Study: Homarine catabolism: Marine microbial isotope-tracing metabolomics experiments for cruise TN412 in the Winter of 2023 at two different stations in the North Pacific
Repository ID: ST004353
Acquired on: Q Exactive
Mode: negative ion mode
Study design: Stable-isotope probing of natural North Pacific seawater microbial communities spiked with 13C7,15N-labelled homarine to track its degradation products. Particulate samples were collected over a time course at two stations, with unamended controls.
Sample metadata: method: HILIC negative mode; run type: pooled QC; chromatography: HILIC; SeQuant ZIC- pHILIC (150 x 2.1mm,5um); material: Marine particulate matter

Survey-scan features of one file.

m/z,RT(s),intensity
250.037,101,4.8e4
91.029,101,4.1e4
99.044,101,3.0e4
199.043,102,1.0e5
115.003,102,3.6e4
199.097,103,1.0e5
325.185,103,2.9e4
93.017,103,2.8e4
89.042,104,1.4e5
114.935,105,7.7e4
221.082,105,5.1e4
196.170,105,3.0e4
177.091,106,2.0e5
119.049,106,5.3e4
101.980,106,3.4e4
101.023,107,5.0e4
107.049,107,3.9e4
173.023,108,8.1e4
151.039,108,7.1e4
271.086,108,5.2e4
79.956,108,2.7e4
124.059,108,2.7e4
179.034,109,9.0e4
160.084,109,4.8e4
96.008,109,4.4e4
109.040,111,1.3e5
216.965,111,9.6e4
214.969,112,2.3e5
114.935,112,7.2e4
311.186,112,5.6e4
187.133,112,4.6e4
103.998,112,3.4e4
161.081,112,3.4e4
375.166,112,2.8e4
165.091,113,4.4e4
185.081,113,3.8e4
824.726,113,3.5e4
165.019,114,7.5e4
124.001,114,4.3e4
222.970,114,2.6e4
197.081,115,1.4e5
61.027,115,7.8e4
159.007,115,5.8e4
283.629,115,4.4e4
117.018,115,3.5e4
178.839,116,1.1e5
135.044,116,1.0e5
185.118,116,3.7e4
178.843,117,1.7e5
180.840,117,1.4e5
390.848,117,1.3e5
96.987,117,3.6e4
176.843,118,2.5e5
392.847,118,1.6e5
381.882,118,1.4e5
604.852,118,1.3e5
383.882,118,1.1e5
183.102,118,4.4e4
72.008,118,4.4e4
169.877,118,4.1e4
394.845,118,3.7e4
606.852,119,9.0e4
291.161,119,4.0e4
167.877,119,3.0e4
61.005,120,5.8e4
61.017,120,1.4e5
546.825,120,4.0e4
111.019,121,5.7e4
95.979,121,4.8e4
171.102,122,1.5e5
112.985,122,1.1e5
145.086,122,1.0e5
213.964,122,9.1e4
329.124,122,6.9e4
514.326,122,4.0e4
124.061,122,2.9e4
183.012,123,5.2e4
87.008,123,3.9e4
124.001,123,3.1e4
155.071,125,3.5e4
227.092,126,1.2e5
179.034,127,5.2e4
157.011,127,4.2e4
61.002,128,2.2e5
193.108,128,1.1e5
105.055,128,7.1e4
80.916,128,5.5e4
116.933,129,4.9e4
224.985,130,1.7e5
375.130,130,9.5e4
103.998,130,3.9e4
199.007,131,1.3e5
179.038,131,1.1e5
114.935,131,9.2e4
300.182,131,9.1e4
96.976,131,3.1e4
137.024,131,1.2e5
154.087,131,9.9e4
228.160,131,7.5e4
107.049,131,3.8e4
215.009,131,3.2e4
138.019,132,9.7e4
180.033,132,8.5e4
229.156,132,4.7e4
82.040,132,4.4e4
283.119,133,1.6e5
93.000,133,1.5e5
129.055,133,1.0e5
92.021,134,2.7e5
214.080,134,2.0e5
225.161,134,1.4e5
183.102,134,8.4e4
215.092,134,4.1e4
349.202,134,3.6e4
61.017,135,1.4e5
473.283,135,6.4e4
199.097,135,5.3e4
184.967,135,3.8e4
305.125,136,1.9e5
163.039,136,9.5e4
114.935,136,7.0e4
201.076,136,5.5e4
325.185,136,4.0e4
131.070,137,2.3e5
157.086,137,1.6e5
213.043,137,1.5e5
61.027,137,9.1e4
379.116,137,5.5e4
241.072,137,5.3e4
245.103,138,1.7e5
431.244,138,1.5e5
199.061,138,1.4e5
215.118,138,1.2e5
261.135,138,1.2e5
214.145,138,1.2e5
173.118,138,1.1e5
143.071,138,1.1e5
199.105,138,1.0e5
185.081,138,8.5e4
398.210,138,8.4e4
187.061,138,7.1e4
135.970,138,6.5e4
171.066,138,5.1e4
127.039,138,3.8e4
208.110,139,5.6e4
122.071,139,4.2e4
80.916,139,4.1e4
101.060,140,2.7e5
61.002,140,2.0e5
98.955,140,1.4e5
207.102,140,6.3e4
211.278,140,4.2e4
99.044,140,3.8e4
84.950,140,3.2e4
268.925,141,4.7e4
78.918,141,4.3e4
233.103,142,2.6e5
347.886,142,8.0e4
139.006,142,6.6e4
546.826,142,4.1e4
169.098,143,2.0e5
61.027,144,6.6e4
82.960,144,4.1e4
83.024,145,1.7e5
101.023,145,3.3e4
101.980,146,4.2e4
114.935,147,6.3e4
377.983,148,6.6e4
72.008,148,3.8e4
265.130,149,6.0e4
209.045,150,6.4e4
146.024,150,5.3e4
239.113,150,3.5e4
473.283,151,3.6e4
79.956,151,3.3e4
99.044,151,2.2e4
94.029,153,6.4e4
227.024,153,2.9e4
612.797,153,6.7e4
222.970,154,3.6e4
124.065,154,2.7e4
212.019,156,4.9e4
61.027,158,9.7e4
117.018,158,3.6e4
212.876,158,3.4e4
132.056,159,6.2e4
101.980,159,4.9e4
103.998,159,3.2e4
162.902,160,6.3e4
91.029,161,5.8e4
546.825,161,3.5e4
211.278,161,3.2e4
164.899,162,3.9e4
87.008,162,3.6e4
80.916,164,4.4e4
101.023,164,3.8e4
170.996,165,6.4e4
107.035,166,8.0e4
82.029,166,2.8e4
506.833,166,7.1e4
417.976,166,5.3e4
212.876,167,3.8e4
96.976,167,3.1e4
82.960,168,3.1e4
78.918,169,4.2e4
96.008,169,3.2e4
72.008,171,4.6e4
61.005,171,4.3e4
114.935,172,1.7e5
157.086,172,3.6e4
87.008,172,2.9e4
99.044,173,3.7e4
71.013,174,4.8e4
114.935,176,2.6e5
154.998,176,5.1e4
157.011,176,4.0e4
124.067,176,3.1e4
339.905,177,1.9e5
116.933,177,1.2e5
560.876,177,7.0e4
109.040,178,1.1e5
156.996,178,1.0e5
107.035,178,8.2e4
61.027,178,5.7e4
238.128,178,4.0e4
123.901,179,5.1e4
221.154,179,4.2e4
152.985,180,3.9e4
171.102,182,3.9e4
157.086,182,3.7e4
135.044,182,3.3e4
114.935,183,2.1e5
112.985,184,5.3e4
125.035,185,8.3e4
61.027,185,7.2e4
311.169,188,4.8e4
109.010,188,4.7e4
546.826,188,3.3e4
227.019,189,3.0e4
124.000,189,2.4e4
250.036,190,3.3e4
95.975,190,5.0e4
143.071,190,2.7e4
115.039,191,4.7e4
61.017,191,4.1e4
194.906,192,3.7e4
124.990,193,2.1e5
222.970,193,2.9e4
91.029,194,3.3e4
145.983,195,4.2e4
99.044,195,3.2e4
171.102,195,2.5e4
212.132,197,4.8e4
111.019,197,3.9e4
96.959,198,1.2e5
61.017,199,1.2e5
283.630,199,4.3e4
141.001,200,1.1e5
61.036,200,8.3e4
233.103,200,8.3e4
239.140,200,7.8e4
227.016,200,3.8e4
61.115,201,1.9e5
114.935,201,1.8e5
61.004,201,6.2e4
211.278,201,5.2e4
87.008,202,4.1e4
127.003,202,4.7e4
212.876,202,4.1e4
227.202,202,3.6e4
107.035,203,7.6e4
227.013,205,4.0e4
157.086,205,3.0e4
293.177,206,6.5e4
114.935,207,1.9e5
101.980,208,4.6e4
417.976,208,3.3e4
101.060,210,1.6e5
238.128,210,5.7e4
157.011,210,4.4e4
239.107,210,4.1e4
367.883,210,3.7e4
99.044,210,2.9e4
71.013,213,4.8e4
143.070,213,2.8e4
114.935,214,1.7e5
101.023,214,3.9e4
61.003,215,9.9e4
123.901,215,3.2e4
124.068,216,3.0e4
186.113,219,4.6e4
221.155,220,5.6e4
250.037,220,4.2e4
265.130,221,5.9e4
560.876,221,3.5e4
212.017,222,4.8e4
239.113,222,3.9e4
215.010,222,3.3e4
249.970,223,1.7e5
82.040,223,4.1e4
227.010,223,3.5e4
325.185,223,3.0e4
82.953,224,3.5e4
78.918,224,2.8e4
91.029,224,5.2e4
124.000,224,2.7e4
101.980,225,4.7e4
107.035,226,1.1e5
132.056,226,8.3e4
347.886,227,2.8e4
103.998,228,4.7e4
196.910,229,4.5e4
283.630,229,3.8e4
357.062,230,3.6e4
143.070,230,2.9e4
133.991,233,1.1e5
238.128,233,4.9e4
194.906,233,3.1e4
61.027,234,7.6e4
129.055,234,6.2e4
61.003,234,5.9e4
311.169,234,4.2e4
325.185,234,3.8e4
101.023,235,3.6e4
72.008,236,3.8e4
114.935,237,1.1e5
61.036,237,5.9e4
123.901,239,3.4e4
61.001,241,2.7e5
61.027,241,8.9e4
506.833,241,4.8e4
100.985,242,2.7e5
101.980,242,3.7e4
222.970,243,3.4e4
268.925,243,2.9e4
79.956,246,4.1e4
250.037,248,4.0e4
71.013,248,3.7e4
248.901,248,2.9e4
114.935,249,1.2e5
111.019,249,6.6e4
336.328,250,9.2e4
136.990,250,7.5e4
215.009,251,4.2e4
311.169,253,4.8e4
227.004,254,3.3e4
106.040,255,2.8e5
107.035,255,7.3e4
132.056,255,4.1e4
91.029,255,3.9e4
95.975,256,4.5e4
61.036,257,8.7e4
222.970,257,4.3e4
172.957,257,3.0e4
114.935,260,1.2e5
80.916,260,4.7e4
88.039,260,4.4e4
221.155,261,3.5e4
93.045,262,2.0e5
72.008,263,3.3e4
194.906,263,4.8e4
283.630,263,4.2e4
61.027,264,9.1e4
135.970,264,8.0e4
114.935,265,1.1e5
82.040,267,5.0e4
417.976,267,3.6e4
239.107,267,2.8e4
186.113,269,6.4e4
61.004,269,4.8e4
91.029,269,3.9e4
87.008,269,3.3e4
61.017,270,1.0e5
506.834,270,3.7e4
214.080,271,1.8e5
138.038,271,2.5e4
283.630,272,4.3e4
79.956,272,3.3e4
87.044,273,2.3e5
114.935,273,1.1e5
78.918,274,3.3e4
160.972,274,3.7e4
227.202,275,4.0e4
192.052,275,3.3e4
110.975,276,1.8e5
88.039,276,4.5e4
120.056,279,4.5e4
87.044,281,2.8e5
211.278,281,4.6e4
114.935,283,1.1e5
226.997,283,3.4e4
61.036,284,8.3e4
89.023,284,4.7e4
80.916,284,4.7e4
107.035,285,1.4e5
84.950,285,1.4e5
82.040,285,1.0e5
249.098,285,4.6e4
157.011,285,4.4e4
61.027,286,8.2e4
